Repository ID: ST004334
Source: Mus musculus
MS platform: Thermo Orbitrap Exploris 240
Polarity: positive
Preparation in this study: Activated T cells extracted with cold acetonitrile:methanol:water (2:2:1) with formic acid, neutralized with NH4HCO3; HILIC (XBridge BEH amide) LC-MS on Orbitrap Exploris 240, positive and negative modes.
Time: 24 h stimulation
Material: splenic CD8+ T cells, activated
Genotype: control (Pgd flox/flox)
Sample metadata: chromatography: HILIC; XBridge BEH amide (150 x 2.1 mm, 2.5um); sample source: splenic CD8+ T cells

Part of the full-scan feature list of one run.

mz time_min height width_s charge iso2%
599.862 15.46 1.4e5 15 - -
652.845 15.46 1.3e5 14 - -
518.436 15.46 1.2e5 19 - -
612.832 15.46 1.1e5 10 - -
600.439 15.46 1.0e5 9 - -
460.925 15.48 6.3e5 31 - -
476.934 15.48 4.2e5 21 - -
128.950 15.48 4.0e5 16 - -
599.939 15.48 3.2e5 24 - -
612.985 15.48 2.8e5 29 - -
623.900 15.48 2.1e5 29 - -
742.911 15.48 1.7e5 16 - -
433.020 15.48 1.6e5 6 - -
766.928 15.48 9.7e4 7 - -
464.953 15.49 2.9e5 31 - -
746.904 15.49 1.5e5 16 - -
494.398 15.49 1.5e5 8 - -
535.399 15.49 1.3e5 10 - -
629.872 15.49 1.3e5 11 - -
530.416 15.49 1.2e5 11 - -
547.458 15.49 1.1e5 8 - -
611.919 15.51 2.9e5 24 - -
812.899 15.51 2.3e5 28 - -
663.835 15.51 1.2e5 11 - -
226.991 15.52 7.2e5 5 - -
546.956 15.52 4.6e5 26 - -
628.883 15.52 3.5e5 27 - -
730.895 15.52 2.9e5 30 - -
451.906 15.52 2.8e5 30 - -
669.961 15.52 1.9e5 17 - -
186.984 15.52 1.8e5 30 - -
187.006 15.52 1.7e5 10 - -
400.928 15.52 1.5e5 32 - -
559.438 15.52 1.4e5 14 - -
664.902 15.52 1.3e5 18 - -
179.065 15.52 1.3e5 6 - -
758.885 15.52 1.2e5 12 - -
558.937 15.54 4.4e5 23 - -
251.952 15.54 3.8e5 35 - -
640.940 15.54 2.9e5 19 - -
